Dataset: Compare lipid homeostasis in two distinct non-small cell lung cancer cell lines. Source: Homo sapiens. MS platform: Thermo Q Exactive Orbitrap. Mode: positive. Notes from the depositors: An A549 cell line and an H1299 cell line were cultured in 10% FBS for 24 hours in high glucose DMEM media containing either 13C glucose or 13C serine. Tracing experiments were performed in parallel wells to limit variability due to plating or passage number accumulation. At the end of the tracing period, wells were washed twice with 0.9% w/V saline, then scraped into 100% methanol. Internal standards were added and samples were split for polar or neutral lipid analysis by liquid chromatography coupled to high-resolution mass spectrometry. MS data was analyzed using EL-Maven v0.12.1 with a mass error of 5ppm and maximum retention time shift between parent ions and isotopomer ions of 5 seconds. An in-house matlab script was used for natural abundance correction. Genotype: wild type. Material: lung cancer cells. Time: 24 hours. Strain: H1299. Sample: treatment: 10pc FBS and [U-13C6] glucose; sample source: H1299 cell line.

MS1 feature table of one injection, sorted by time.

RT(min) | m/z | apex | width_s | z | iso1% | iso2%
14.44 | 602.5948 | 5.8e5 | 5 | 1 | 50 | -
14.44 | 872.6170 | 5.5e5 | 6 | 1 | 66 | -
14.44 | 632.6145 | 5.4e5 | 5 | - | - | -
14.44 | 617.5645 | 5.2e5 | 5 | - | - | -
14.44 | 758.5889 | 4.3e5 | 6 | - | - | -
14.44 | 787.6715 | 4.2e5 | 6 | - | - | -
14.44 | 630.5465 | 3.4e5 | 6 | - | - | -
14.44 | 604.6017 | 3.4e5 | 6 | - | - | -
14.44 | 806.6998 | 3.0e5 | 5 | - | - | -
14.45 | 797.6262 | 3.0e6 | 7 | - | - | -
14.45 | 779.5798 | 1.8e6 | 6 | - | - | -
14.45 | 586.5409 | 1.3e6 | 6 | - | - | -
14.45 | 615.5579 | 1.2e6 | 7 | 1 | 52 | -
14.45 | 825.6124 | 1.0e6 | 9 | - | - | -
14.45 | 776.6243 | 9.1e5 | 4 | 1 | 37 | -
14.45 | 619.5714 | 8.9e5 | 6 | - | - | -
14.45 | 600.5880 | 7.6e5 | 4 | 1 | 47 | -
14.45 | 594.5681 | 7.5e5 | 6 | 1 | 48 | -
14.45 | 634.6217 | 6.5e5 | 6 | - | - | -
14.45 | 596.5747 | 5.3e5 | 6 | - | - | -
14.45 | 597.5783 | 4.3e5 | 4 | - | - | -
14.45 | 818.5696 | 4.2e5 | 5 | - | - | -
14.45 | 579.5346 | 3.7e5 | 5 | - | - | -
14.46 | 588.5477 | 1.8e6 | 6 | 1 | 60 | -
14.46 | 590.5543 | 1.8e6 | 6 | 1 | 50 | -
14.46 | 592.5609 | 1.4e6 | 5 | 1 | 38 | -
14.46 | 580.5208 | 9.9e5 | 6 | 1 | 41 | -
14.46 | 790.5606 | 5.9e5 | 41 | - | - | -
14.46 | 598.5816 | 5.4e5 | 5 | 1 | 62 | -
14.46 | 628.5401 | 3.8e5 | 6 | - | - | -
14.47 | 578.5140 | 2.7e6 | 6 | 1 | 41 | -
14.47 | 610.5411 | 1.7e6 | 10 | - | - | -
14.47 | 972.7728 | 1.2e6 | 10 | 1 | 79 | -
14.47 | 914.6651 | 1.1e6 | 7 | 1 | 54 | 52
14.47 | 773.6538 | 1.0e6 | 7 | 1 | 45 | -
14.47 | 584.5348 | 7.1e5 | 5 | - | - | -
14.47 | 585.5378 | 6.7e5 | 6 | - | - | -
14.47 | 931.8530 | 6.6e5 | 23 | 1 | 35 | -
14.47 | 612.5478 | 4.8e5 | 10 | - | - | -
14.47 | 577.5106 | 3.9e5 | 4 | - | - | -
14.47 | 583.5307 | 3.9e5 | 6 | - | - | -
14.47 | 582.5273 | 3.7e5 | 6 | - | - | -
14.48 | 575.5039 | 1.3e6 | 9 | 1 | 37 | -
14.48 | 763.5948 | 9.9e5 | 26 | - | - | -
14.48 | 882.7092 | 9.4e5 | 12 | - | - | -
14.48 | 917.6755 | 7.2e5 | 7 | 1 | 89 | 67
14.48 | 844.5840 | 5.8e5 | 8 | 1 | 43 | -
14.48 | 618.5065 | 4.5e5 | 7 | 1 | 39 | -
14.48 | 739.6300 | 3.5e5 | 6 | - | - | -
14.49 | 873.6784 | 1.1e6 | 17 | - | - | -
14.49 | 634.5412 | 5.7e5 | 5 | - | - | -
14.49 | 738.6254 | 4.6e5 | 5 | - | - | -
14.50 | 792.5917 | 9.2e5 | 7 | 1 | 51 | -
14.50 | 852.6485 | 5.7e5 | 13 | 1 | 58 | -
14.50 | 870.6688 | 2.4e6 | 18 | - | - | -
14.50 | 871.6721 | 2.3e6 | 19 | - | - | -
14.50 | 876.6888 | 1.7e6 | 9 | - | - | -
14.50 | 804.5926 | 1.2e6 | 6 | - | - | -
14.50 | 778.6580 | 6.2e5 | 6 | 1 | 68 | -
14.50 | 704.5598 | 5.3e5 | 6 | 1 | 56 | -
14.50 | 855.6587 | 4.2e5 | 13 | - | - | -
14.50 | 809.6080 | 3.4e5 | 5 | - | - | -
14.51 | 879.6988 | 2.2e6 | 11 | 1 | 70 | 73
14.51 | 877.6925 | 2.0e6 | 11 | - | - | -
14.51 | 878.6956 | 2.0e6 | 10 | - | - | -
14.51 | 1278.3553 | 1.9e6 | 10 | 1 | 69 | -
14.51 | 824.6086 | 1.7e6 | 9 | - | - | -
14.51 | 875.6856 | 1.6e6 | 10 | - | - | -
14.51 | 874.6821 | 1.4e6 | 9 | - | - | -
14.51 | 883.7123 | 1.0e6 | 12 | 1 | 52 | 40
14.51 | 803.6841 | 7.2e5 | 6 | 1 | 45 | 50
14.51 | 848.6171 | 6.3e5 | 5 | 1 | 64 | 35
14.51 | 1281.3529 | 4.7e5 | 9 | - | - | -
14.51 | 517.4471 | 4.3e5 | 17 | - | - | -
14.51 | 887.6345 | 4.2e5 | 7 | 1 | 83 | 84
14.51 | 836.6478 | 3.8e5 | 9 | - | - | -
14.51 | 572.5252 | 3.1e5 | 6 | - | - | -
14.52 | 537.4882 | 8.5e5 | 6 | 1 | 37 | -
14.52 | 791.5651 | 3.6e5 | 10 | - | - | -
14.52 | 857.6655 | 3.1e5 | 13 | - | - | -
14.53 | 826.6152 | 7.9e5 | 8 | 1 | 79 | -
14.53 | 684.5567 | 6.9e5 | 5 | 1 | 48 | 25
14.54 | 872.6751 | 1.5e6 | 17 | - | - | -
14.54 | 687.5669 | 1.3e6 | 6 | 1 | 49 | 34
14.54 | 1276.3561 | 1.3e6 | 10 | 1 | 119 | -
14.54 | 886.6307 | 7.0e5 | 8 | - | - | -
14.54 | 754.6336 | 6.4e5 | 5 | - | - | -
14.54 | 787.6143 | 6.3e5 | 4 | - | - | -
14.54 | 834.6392 | 5.5e5 | 10 | 1 | 75 | -
14.54 | 854.6548 | 3.5e5 | 12 | - | - | -
14.54 | 751.6268 | 3.0e5 | 4 | - | - | -
14.55 | 746.6068 | 2.9e6 | 7 | 1 | 47 | 13
14.55 | 798.6369 | 2.8e6 | 6 | 1 | 40 | -
14.55 | 801.6467 | 1.5e6 | 6 | 1 | 24 | 29
14.55 | 802.5734 | 1.4e6 | 10 | 1 | 45 | -
14.55 | 986.9124 | 8.0e5 | 60 | 1 | 67 | 79
14.55 | 760.6524 | 5.3e5 | 5 | - | - | -
14.55 | 752.6261 | 4.5e5 | 3 | 1 | 73 | -
14.56 | 901.7015 | 3.2e5 | 7 | - | - | -
14.56 | 908.7250 | 3.0e5 | 6 | - | - | -
14.57 | 902.7046 | 3.2e5 | 8 | - | - | -
14.58 | 897.6877 | 1.6e6 | 8 | 1 | 57 | 42
14.58 | 1199.8137 | 5.6e5 | 7 | 1 | 71 | 27
14.58 | 907.7217 | 4.0e5 | 8 | - | - | -
14.58 | 765.6011 | 3.1e5 | 19 | - | - | -
14.59 | 845.6654 | 2.0e6 | 9 | 1 | 63 | 57
14.59 | 587.5491 | 1.6e6 | 7 | - | - | -
14.59 | 1177.8309 | 7.7e5 | 7 | 1 | 72 | 31
14.59 | 854.6953 | 4.3e5 | 12 | - | - | -
14.59 | 906.7182 | 3.9e5 | 9 | - | - | -
14.59 | 852.6882 | 3.8e5 | 12 | - | - | -
14.59 | 904.7119 | 3.7e5 | 7 | - | - | -
14.59 | 909.7282 | 3.1e5 | 7 | - | - | -
14.59 | 940.6806 | 3.0e5 | 8 | - | - | -
14.60 | 840.6487 | 3.0e6 | 13 | 1 | 53 | 80
14.60 | 733.5852 | 2.7e6 | 6 | 1 | 38 | 49
14.60 | 843.6588 | 2.4e6 | 8 | - | - | -
14.60 | 844.6620 | 2.1e6 | 8 | - | - | -
14.60 | 782.6519 | 1.6e6 | 6 | - | - | -
14.60 | 807.6490 | 1.1e6 | 10 | - | - | -
14.60 | 743.6191 | 1.1e6 | 5 | 1 | 73 | 85
14.60 | 741.6121 | 9.2e5 | 6 | 1 | 75 | -
14.60 | 974.7513 | 7.0e5 | 8 | 1 | 61 | -
14.60 | 762.5913 | 7.0e5 | 14 | - | - | -
14.60 | 747.6326 | 6.5e5 | 6 | - | - | -
14.60 | 739.6058 | 5.6e5 | 6 | - | - | -
14.60 | 817.6825 | 5.6e5 | 9 | - | - | -
14.60 | 853.6920 | 4.5e5 | 12 | - | - | -
14.60 | 589.4188 | 4.4e5 | 6 | 2 | 63 | -
14.60 | 905.7147 | 4.1e5 | 7 | - | - | -
14.60 | 836.6578 | 4.0e5 | 5 | 1 | 47 | -
14.60 | 766.6050 | 3.8e5 | 19 | - | - | -
14.60 | 903.7081 | 3.7e5 | 8 | - | - | -
14.60 | 857.7056 | 3.7e5 | 13 | 1 | 69 | 74
14.60 | 851.6851 | 3.4e5 | 12 | - | - | -
14.60 | 782.5697 | 3.3e5 | 12 | - | - | -
14.60 | 767.6079 | 3.1e5 | 15 | - | - | -
14.60 | 990.9260 | 3.0e5 | 26 | - | - | -
14.61 | 740.6087 | 5.9e5 | 6 | - | - | -
14.62 | 738.6028 | 4.0e5 | 6 | - | - | -
14.62 | 675.6071 | 3.1e5 | 6 | 1 | 47 | 80
14.63 | 770.6514 | 1.6e6 | 6 | - | - | -
14.63 | 771.6560 | 1.3e6 | 7 | 1 | 53 | -
14.63 | 660.5568 | 7.1e5 | 6 | 1 | 39 | 25
14.63 | 816.6797 | 5.5e5 | 8 | - | - | -
14.63 | 808.6511 | 5.4e5 | 9 | 1 | 80 | 78
14.63 | 757.6531 | 2.2e6 | 7 | - | - | -
14.63 | 804.6396 | 2.1e6 | 7 | - | - | -
14.63 | 805.6431 | 2.0e6 | 8 | 1 | 63 | -
14.63 | 755.6456 | 1.5e6 | 6 | - | - | -
14.63 | 769.6926 | 1.4e6 | 7 | 1 | 71 | -
14.63 | 775.7126 | 1.0e6 | 7 | 1 | 55 | 61
14.63 | 663.5668 | 6.8e5 | 6 | 1 | 46 | 36
14.63 | 815.6761 | 5.8e5 | 10 | - | - | -
14.63 | 819.6892 | 3.9e5 | 9 | - | - | -
14.63 | 779.7261 | 3.5e5 | 7 | - | - | -
14.64 | 765.6793 | 2.7e6 | 7 | 1 | 52 | 61
14.64 | 758.6564 | 2.2e6 | 7 | - | - | -
14.64 | 785.6076 | 2.1e6 | 12 | - | - | -
14.64 | 771.6993 | 1.5e6 | 6 | 1 | 63 | 89
14.64 | 770.6044 | 8.5e5 | 6 | 1 | 40 | -
14.64 | 814.6719 | 6.1e5 | 8 | - | - | -
14.64 | 818.6865 | 3.8e5 | 10 | - | - | -
14.64 | 839.6637 | 3.4e5 | 9 | - | - | -
14.65 | 756.6499 | 1.3e6 | 6 | - | - | -
14.65 | 960.7360 | 8.4e5 | 6 | 1 | 60 | 16
14.65 | 810.6199 | 5.9e5 | 6 | - | - | -
14.65 | 813.6301 | 3.3e5 | 5 | - | - | -
14.66 | 602.5661 | 7.8e5 | 5 | - | - | -
14.66 | 811.6234 | 7.7e5 | 6 | - | - | -
14.66 | 601.5510 | 6.0e5 | 5 | - | - | -
14.66 | 808.6130 | 5.4e5 | 6 | - | - | -
14.66 | 664.6242 | 4.9e5 | 6 | 1 | 42 | -
14.66 | 624.5015 | 3.7e5 | 6 | 1 | 46 | -
14.67 | 803.6365 | 2.6e6 | 8 | - | - | -
14.67 | 1154.8648 | 1.5e6 | 6 | 1 | 57 | 57
14.67 | 586.5459 | 1.4e6 | 6 | - | - | -
14.67 | 776.6364 | 9.4e5 | 6 | - | - | -
14.67 | 567.5289 | 9.4e5 | 5 | - | - | -
14.67 | 1118.7938 | 8.7e5 | 6 | 1 | 75 | -
14.67 | 632.6348 | 7.6e5 | 5 | 1 | 41 | -
14.67 | 1158.8779 | 6.3e5 | 6 | 1 | 62 | 74
14.67 | 598.5410 | 5.4e5 | 7 | 1 | 42 | -
14.67 | 566.5139 | 5.3e5 | 7 | 1 | 40 | -
14.67 | 855.6986 | 4.7e5 | 12 | 1 | 79 | -
14.67 | 650.6453 | 4.3e5 | 6 | 1 | 54 | -
14.67 | 1176.8469 | 4.0e5 | 5 | - | - | -
14.67 | 768.5910 | 3.4e5 | 18 | - | - | -
14.68 | 1158.7866 | 1.8e6 | 6 | 1 | 60 | 23
14.68 | 1148.8452 | 1.3e6 | 6 | 1 | 61 | 29
14.68 | 636.5565 | 9.5e5 | 10 | 1 | 45 | 21
14.68 | 639.5666 | 9.4e5 | 9 | 1 | 41 | 29
14.68 | 563.5038 | 6.6e5 | 7 | 1 | 39 | -
14.68 | 1142.8252 | 6.4e5 | 6 | 1 | 66 | -
14.68 | 755.6251 | 5.3e5 | 6 | 1 | 61 | -
14.68 | 798.7145 | 4.8e5 | 6 | - | - | -
14.68 | 754.6200 | 4.7e5 | 7 | - | - | -
14.68 | 1164.8991 | 4.3e5 | 5 | 1 | 64 | 103
14.68 | 778.6434 | 4.0e5 | 5 | - | - | -
14.68 | 781.6538 | 3.9e5 | 5 | - | - | -
